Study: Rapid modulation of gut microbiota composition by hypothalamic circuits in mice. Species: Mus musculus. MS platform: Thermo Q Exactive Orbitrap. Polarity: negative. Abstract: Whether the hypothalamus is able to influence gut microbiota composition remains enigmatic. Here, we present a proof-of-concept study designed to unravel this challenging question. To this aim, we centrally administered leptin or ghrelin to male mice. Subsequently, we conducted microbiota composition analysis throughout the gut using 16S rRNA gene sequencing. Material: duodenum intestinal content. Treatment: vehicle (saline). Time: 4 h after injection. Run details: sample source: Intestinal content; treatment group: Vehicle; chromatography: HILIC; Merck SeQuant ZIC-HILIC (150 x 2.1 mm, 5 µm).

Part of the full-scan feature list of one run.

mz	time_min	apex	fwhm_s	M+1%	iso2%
276.0545	2.87	1.2e5	13	-	-
250.0753	2.87	7.7e4	13	-	-
429.1774	2.87	7.0e4	23	-	-
281.2485	2.87	6.6e4	33	-	-
194.0135	2.87	6.2e4	16	-	-
325.2388	2.87	5.5e4	55	-	-
325.0865	2.87	5.5e4	16	-	-
320.0626	2.87	5.3e4	13	-	-
121.0308	2.87	4.6e4	62	-	-
675.3411	2.87	4.4e4	23	-	-
109.0420	2.87	4.4e4	29	-	-
125.0005	2.87	3.8e4	23	-	-
166.0516	2.87	3.0e4	20	-	-
210.0568	2.92	2.4e5	13	-	-
166.0476	2.92	2.3e5	13	-	-
509.2753	2.92	2.1e5	16	-	-
391.1839	2.92	1.8e5	16	-	-
336.1488	2.92	1.6e5	20	-	-
163.0486	2.92	1.4e5	13	-	-
335.0233	2.92	9.4e4	16	-	-
331.0132	2.92	8.6e4	13	-	-
146.0470	2.92	8.2e4	20	-	-
91.0101	2.92	7.4e4	29	-	-
223.0465	2.92	7.1e4	23	-	-
136.9716	2.92	5.8e4	29	-	-
279.1099	2.92	5.4e4	13	-	-
101.0255	2.92	5.2e4	23	-	-
162.8403	2.92	2.7e4	23	-	-
68.9958	2.98	8.7e5	19	-	-
461.1089	2.98	6.2e5	13	24	-
250.0393	2.98	2.2e5	10	-	-
273.1090	2.98	7.3e4	13	-	-
182.9756	2.98	5.2e4	29	-	-
394.2278	2.98	4.8e4	13	-	-
126.0321	2.98	3.7e4	26	-	-
90.9907	2.98	3.6e4	23	-	-
280.2364	2.98	2.7e4	20	-	-
244.0196	3.03	9.4e5	13	-	-
162.0571	3.03	6.6e5	13	-	-
231.0990	3.03	6.6e5	13	-	-
509.1595	3.03	2.5e5	29	43	-
228.9826	3.03	1.6e5	39	-	-
91.9914	3.03	1.2e5	16	-	-
90.9991	3.03	1.1e5	23	-	-
110.9592	3.03	5.6e4	16	-	-
755.5280	3.03	5.0e4	13	-	-
151.9998	3.03	4.1e4	20	-	-
318.0290	3.09	8.1e5	10	-	-
193.0361	3.09	2.7e5	16	-	-
343.0818	3.09	1.9e5	13	-	-
479.1925	3.09	1.1e5	19	-	-
758.2928	3.09	8.8e4	19	51	-
160.8431	3.09	4.7e4	26	-	-
122.0010	3.09	4.6e4	29	-	-
182.9977	3.14	2.5e5	68	-	-
182.9244	3.14	5.8e4	42	-	-
182.9828	3.19	3.7e5	75	-	-
79.9571	3.19	1.8e5	23	-	-
91.0290	3.19	1.3e5	19	-	-
197.9907	3.25	4.4e5	23	-	-
133.9929	3.25	4.3e5	13	-	-
303.0026	3.25	4.1e5	16	-	-
181.0515	3.25	3.7e5	13	-	-
227.0567	3.25	2.4e5	16	-	-
111.0085	3.25	1.3e5	13	-	-
219.9924	3.25	6.2e4	19	-	-
91.0147	3.25	5.5e4	45	-	-
90.9942	3.25	5.1e4	85	-	-
624.2535	3.30	9.5e5	10	31	-
226.8018	3.30	7.9e5	13	-	-
154.9997	3.30	6.8e5	13	-	-
278.1065	3.30	6.5e5	13	-	-
485.2208	3.30	5.5e5	16	26	-
95.9530	3.30	4.3e5	10	-	-
128.3212	3.30	3.9e5	16	-	-
165.0237	3.30	3.3e5	13	-	-
80.9656	3.30	3.2e5	13	-	-
511.9615	3.30	3.0e5	13	-	-
301.0235	3.30	3.0e5	10	-	-
296.9817	3.30	2.5e5	16	-	-
393.0653	3.30	2.2e5	16	-	-
413.0554	3.30	2.2e5	16	-	-
245.9842	3.30	2.0e5	13	-	-
79.9534	3.30	1.9e5	13	-	-
134.8959	3.30	1.9e5	13	-	-
136.9925	3.30	1.3e5	13	-	-
166.0156	3.30	1.1e5	13	-	-
116.9085	3.30	1.0e5	23	-	-
289.1121	3.30	8.1e4	16	-	-
261.0072	3.35	9.5e5	13	-	-
189.0413	3.35	9.4e5	16	-	-
246.9919	3.35	9.4e5	13	-	-
512.3204	3.35	7.7e5	16	-	-
91.9902	3.35	3.0e5	23	-	-
531.2982	3.35	2.1e5	29	-	-
512.5862	3.35	1.6e5	16	-	-
124.0165	3.35	1.3e5	16	-	-
294.1014	3.35	1.2e5	20	-	-
271.9026	3.35	1.1e5	16	-	-
334.1331	3.35	9.9e4	20	-	-
132.8691	3.41	7.0e5	16	-	-
134.8664	3.41	4.2e5	16	-	-
320.1171	3.41	1.4e5	16	-	-
275.0230	3.46	1.9e5	13	-	-
687.3560	3.52	7.8e5	13	40	-
467.1923	3.52	7.6e5	13	21	-
247.0031	3.52	4.9e5	13	-	-
214.0187	3.52	4.5e5	13	-	-
695.4683	3.52	4.3e5	20	42	-
494.2574	3.52	3.0e5	23	-	-
723.4984	3.52	2.5e5	20	49	-
510.2887	3.52	2.4e5	16	-	-
144.0678	3.52	2.0e5	13	-	-
251.0522	3.52	1.5e5	10	-	-
648.3437	3.52	1.4e5	10	-	-
528.2631	3.52	1.3e5	16	-	-
390.1599	3.52	9.3e4	23	-	-
238.0214	3.52	8.4e4	39	-	-
719.4676	3.52	6.9e4	16	-	-
206.0502	3.52	6.2e4	16	-	-
170.0469	3.52	6.2e4	13	-	-
429.2132	3.52	5.6e4	13	-	-
131.0726	3.52	4.5e4	39	-	-
137.0004	3.52	4.0e4	20	-	-
115.0413	3.52	3.6e4	23	-	-
192.0678	3.52	3.5e4	59	-	-
116.0083	3.52	3.2e4	39	-	-
89.0475	3.52	3.1e4	36	-	-
119.0362	3.57	7.8e5	36	-	-
381.1015	3.57	7.0e5	13	19	-
131.0361	3.57	4.3e5	23	-	-
210.0084	3.57	4.3e5	13	-	-
365.0703	3.57	4.1e5	13	-	-
239.0775	3.57	3.8e5	13	-	-
193.0361	3.57	2.6e5	13	-	-
183.0072	3.57	2.6e5	10	-	-
697.4834	3.57	2.4e5	23	45	-
182.9975	3.57	2.4e5	52	-	-
71.0139	3.57	1.9e5	23	-	-
113.0257	3.57	1.8e5	36	-	-
164.9873	3.57	1.6e5	13	-	-
677.3577	3.57	1.2e5	42	-	-
393.1949	3.57	8.0e4	16	-	-
399.1665	3.57	7.9e4	16	-	-
497.2033	3.57	7.2e4	13	-	-
349.0026	3.57	6.2e4	16	-	-
183.0340	3.57	5.6e4	16	-	-
138.0320	3.57	4.6e4	26	-	-
126.0321	3.57	4.1e4	13	-	-
223.0466	3.57	2.9e4	42	-	-
163.0623	3.57	2.5e4	16	-	-
91.0016	3.63	5.7e5	55	-	-
699.4992	3.63	4.8e5	33	34	-
850.3694	3.63	3.1e5	16	46	25
296.0809	3.63	1.7e5	20	-	-
485.1656	3.63	1.7e5	16	28	-
247.0631	3.63	1.2e5	13	-	-
89.0282	3.63	8.4e4	36	-	-
233.0127	3.63	5.9e4	10	-	-
126.0209	3.63	4.7e4	33	-	-
188.9504	3.63	4.6e4	23	-	-
125.0005	3.63	4.6e4	16	-	-
403.1973	3.63	4.3e4	13	-	-
153.0316	3.63	4.3e4	29	-	-
146.0372	3.63	4.2e4	29	-	-
483.2049	3.63	4.2e4	13	-	-
84.9436	3.63	4.0e4	26	-	-
444.2082	3.63	3.6e4	20	-	-
156.0063	3.63	3.0e4	26	-	-
132.8691	3.68	9.6e5	42	-	-
134.8664	3.68	5.8e5	39	-	-
498.3198	3.68	4.4e5	49	-	-
131.0474	3.68	3.8e5	13	-	-
136.8644	3.68	2.6e5	42	-	-
148.0251	3.68	2.4e5	16	-	-
330.0241	3.68	2.1e5	20	-	-
169.0516	3.68	1.9e5	29	-	-
192.0344	3.68	1.3e5	23	-	-
187.0429	3.68	7.7e4	20	-	-
117.0570	3.68	6.7e4	52	-	-
128.0188	3.68	3.0e4	16	-	-
69.0094	3.68	2.7e4	26	-	-
150.0363	3.74	5.7e5	20	-	-
232.0652	3.74	5.2e5	13	10	-
265.0673	3.74	2.3e5	13	-	-
414.0650	3.74	1.4e5	16	-	-
217.0834	3.74	6.4e4	13	-	-
335.1355	3.74	4.1e4	26	-	-
172.0989	3.74	4.0e4	75	-	-
203.9978	3.74	3.5e4	13	-	-
139.0160	3.74	2.8e4	16	-	-
254.0153	3.79	7.1e5	16	7	-
671.4661	3.79	6.3e5	36	41	-
245.9842	3.79	2.9e5	16	-	-
304.0972	3.79	2.2e5	20	-	-
663.3759	3.79	2.0e5	16	34	-
367.0931	3.79	1.8e5	13	-	-
268.0307	3.79	1.8e5	16	-	-
734.4624	3.79	1.4e5	13	-	-
286.0413	3.79	1.1e5	16	-	-
63.9926	3.79	9.8e4	16	-	-
236.0052	3.79	9.4e4	29	-	-
717.4741	3.79	7.6e4	26	-	-
107.9951	3.79	7.5e4	13	-	-
701.5060	3.79	6.7e4	26	-	-
762.4967	3.79	6.4e4	20	-	-
62.9853	3.79	6.0e4	20	-	-
492.2267	3.79	6.0e4	20	-	-
136.0163	3.79	3.3e4	23	-	-
182.9815	3.85	3.4e5	124	-	-
333.0286	3.85	3.0e5	20	22	-
90.9807	3.85	1.3e5	23	-	-
378.1594	3.85	1.1e5	26	-	-
142.0521	3.85	1.1e5	16	-	-
176.0032	3.85	9.5e4	16	-	-
181.9959	3.85	7.8e4	16	-	-
284.1614	3.85	6.0e4	13	-	-
124.0416	3.85	3.2e4	29	-	-
179.0573	3.85	2.9e4	16	-	-
182.9863	3.90	6.1e5	23	-	-
118.0523	3.90	3.7e4	55	-	-
453.2863	3.90	3.6e4	52	-	-
124.5756	3.95	2.7e5	42	-	-
529.2838	3.95	1.9e5	29	35	-
531.2995	3.95	1.5e5	26	-	-
690.3196	3.95	1.0e5	52	42	-
393.0654	3.95	9.0e4	19	-	-
489.0900	3.95	7.6e4	29	-	-
124.8263	3.95	7.0e4	39	-	-
183.0553	3.95	6.2e4	75	-	-
498.5857	3.95	6.1e4	39	-	-
277.5074	3.95	4.5e4	42	-	-
281.2487	3.95	4.3e4	39	-	-
152.9970	3.95	3.9e4	39	-	-
171.0787	3.95	3.5e4	98	-	-
70.9484	3.95	3.0e4	20	-	-
258.9915	4.01	3.8e5	23	11	-
306.1016	4.01	8.6e4	20	-	-
578.2300	4.01	5.6e4	16	-	-
349.1511	4.01	4.2e4	13	-	-
90.9891	4.01	2.9e4	39	-	-
194.9976	4.06	1.8e5	16	-	-
249.0551	4.06	1.4e5	16	-	-
140.0114	4.06	6.7e4	46	-	-
498.3390	4.12	1.9e5	46	-	-
479.1492	4.12	1.3e5	16	-	-
313.0864	4.12	9.2e4	23	-	-
334.0966	4.12	4.2e4	26	-	-
257.9711	4.12	3.6e4	16	-	-
329.0307	4.17	4.1e5	16	-	-
484.2737	4.17	3.4e5	26	30	-
337.0389	4.17	2.6e5	19	-	-
176.0572	4.17	9.0e4	13	-	-
281.1063	4.17	8.7e4	13	-	-
204.0884	4.17	7.2e4	13	-	-
331.0264	4.17	5.7e4	16	-	-
532.3022	4.17	4.6e4	20	-	-
244.9855	4.17	4.4e4	91	-	-
226.0032	4.23	2.9e5	13	-	-
394.1547	4.23	1.1e5	16	-	-
179.0360	4.23	7.5e4	23	-	-
221.0129	4.23	5.2e4	72	-	-
646.3286	4.23	4.7e4	23	-	-
303.0181	4.28	1.3e5	16	-	-
128.0705	4.28	1.3e5	16	-	-
322.1332	4.28	8.8e4	13	-	-
163.0082	4.33	3.1e5	13	-	-
245.9715	4.33	1.0e5	13	-	-
527.2684	4.33	8.7e4	26	-	-
191.0572	4.33	5.5e4	26	-	-
416.1929	4.33	4.6e4	19	-	-
165.0568	4.33	2.9e4	36	-	-
194.9896	4.33	2.8e4	55	-	-
494.2578	4.39	9.6e5	16	36	-
556.3325	4.39	5.3e5	16	34	-
217.0834	4.39	5.2e5	16	-	-
266.0892	4.39	2.7e5	13	-	-
542.3151	4.39	2.3e5	13	-	-
765.3902	4.39	2.3e5	10	-	-
769.5055	4.39	2.1e5	16	42	-
259.0934	4.39	1.7e5	16	-	-
663.3761	4.39	1.4e5	26	-	-
540.2991	4.39	1.3e5	10	-	-
356.1216	4.39	1.3e5	13	-	-
208.0290	4.39	1.2e5	13	-	-
280.0784	4.39	8.9e4	16	-	-
237.0442	4.39	8.2e4	19	-	-
242.0673	4.39	7.8e4	23	-	-
478.2116	4.39	7.3e4	23	-	-
377.1457	4.39	5.6e4	13	-	-
114.0209	4.39	5.4e4	62	-	-
261.1090	4.39	5.0e4	13	-	-
545.2783	4.39	4.8e4	23	-	-
521.2383	4.39	4.2e4	16	-	-
229.0872	4.39	3.7e4	85	-	-
400.2792	4.39	2.5e4	49	-	-
103.0047	4.44	9.4e5	19	-	-
302.0662	4.44	8.6e5	13	-	-
75.0089	4.44	5.7e5	26	-	-
218.0674	4.44	4.1e5	16	-	-
329.0852	4.44	4.0e5	16	-	-
372.1165	4.44	3.0e5	13	-	-
528.2627	4.44	2.6e5	19	42	-
304.0633	4.44	2.6e5	13	-	-
186.0781	4.44	2.5e5	16	-	-
182.9980	4.44	2.4e5	58	-	-
329.1028	4.44	2.4e5	26	-	-
229.0060	4.44	1.7e5	23	-	-
243.0623	4.44	1.7e5	10	-	-
771.5209	4.44	1.6e5	19	48	-
371.1938	4.44	1.5e5	23	-	-
439.1611	4.44	1.5e5	29	-	-
200.0322	4.44	1.4e5	13	-	-
241.0473	4.44	1.2e5	23	-	-
316.9973	4.44	1.2e5	23	-	-
380.1749	4.44	1.0e5	19	-	-
227.0677	4.44	7.4e4	19	-	-
206.0137	4.44	4.2e4	45	-	-
392.1751	4.44	3.7e4	23	-	-
128.0189	4.44	3.4e4	42	-	-
91.0180	4.44	3.4e4	39	-	-
367.0133	4.50	2.9e5	19	-	-
130.0522	4.50	2.5e5	23	-	-
150.9926	4.50	7.2e4	85	-	-
122.0009	4.50	6.1e4	134	-	-
223.0465	4.50	4.7e4	19	-	-
178.0269	4.50	3.2e4	36	-	-
171.0089	4.55	6.6e5	16	-	-
773.5369	4.55	6.5e5	19	45	-
241.0582	4.55	3.6e5	16	-	-
775.5509	4.55	2.9e5	23	51	-
173.0060	4.55	2.2e5	13	-	-
282.0663	4.55	1.9e5	13	-	-
270.1455	4.55	1.5e5	19	-	-
251.0595	4.55	1.3e5	19	-	-
378.1957	4.55	1.0e5	13	-	-
761.5368	4.55	6.7e4	19	-	-
365.0485	4.55	6.1e4	36	-	-
79.9566	4.55	4.0e4	101	-	-
137.9764	4.55	3.9e4	32	-	-
228.9012	4.55	3.7e4	108	-	-
489.0892	4.55	3.2e4	16	-	-
401.1466	4.55	2.8e4	16	-	-
337.0388	4.60	7.4e5	32	15	5
288.1201	4.60	1.6e5	16	-	-
487.2374	4.60	1.2e5	26	-	-
330.0241	4.60	1.1e5	55	-	-
94.0054	4.60	9.3e4	117	-	-
543.2619	4.60	8.8e4	36	-	-
156.0314	4.60	8.1e4	16	-	-
385.2095	4.60	6.7e4	29	-	-
265.0862	4.60	6.2e4	20	-	-
135.0453	4.60	6.0e4	19	-	-
396.0910	4.60	5.7e4	23	-	-
134.9894	4.60	5.6e4	16	-	-
226.0360	4.60	5.5e4	13	-	-
410.2225	4.60	5.4e4	19	-	-
324.0969	4.60	5.4e4	19	-	-
533.1658	4.60	4.8e4	19	-	-
135.0516	4.60	4.1e4	13	-	-
83.0604	4.60	4.0e4	13	-	-
183.0105	4.60	4.0e4	32	-	-
182.9711	4.60	3.8e4	36	-	-
90.9859	4.60	3.8e4	42	-	-
151.0161	4.60	3.0e4	29	-	-
180.9822	4.66	2.8e5	23	-	-
296.0810	4.66	2.0e5	32	-	-
130.9312	4.66	1.5e5	72	-	-
276.9886	4.66	1.2e5	33	-	-
253.0563	4.66	7.7e4	23	-	-
126.9304	4.66	5.9e4	65	-	-
137.0002	4.66	5.9e4	32	-	-
158.0832	4.66	5.4e4	62	-	-
290.0812	4.66	5.0e4	16	-	-
125.0369	4.66	4.0e4	91	-	-
63.7467	4.66	3.1e4	16	-	-
162.0319	4.66	3.0e4	59	-	-
212.0419	4.71	9.2e5	29	6	-
131.0362	4.71	6.4e5	33	6	-
255.0722	4.71	6.3e5	29	9	-
132.8690	4.71	5.3e5	13	-	-
239.0775	4.71	3.7e5	33	-	-
113.0258	4.71	2.7e5	29	-	-
71.0139	4.71	2.6e5	33	-	-
263.0382	4.71	1.8e5	23	-	-
245.9841	4.71	1.4e5	52	-	-
182.0467	4.71	1.3e5	49	-	-
183.0052	4.71	1.2e5	19	-	-
166.0519	4.71	1.1e5	52	-	-
101.0255	4.71	1.1e5	36	-	-
84.0097	4.71	9.5e4	42	-	-
134.8959	4.71	9.4e4	36	-	-
278.9857	4.71	8.5e4	36	-	-
240.0647	4.71	7.8e4	13	-	-
133.0519	4.71	7.8e4	45	-	-
112.9911	4.71	6.5e4	16	-	-
187.0268	4.71	5.9e4	46	-	-
499.2731	4.71	5.5e4	26	-	-
149.0352	4.71	5.5e4	45	-	-
132.0316	4.71	5.3e4	13	-	-
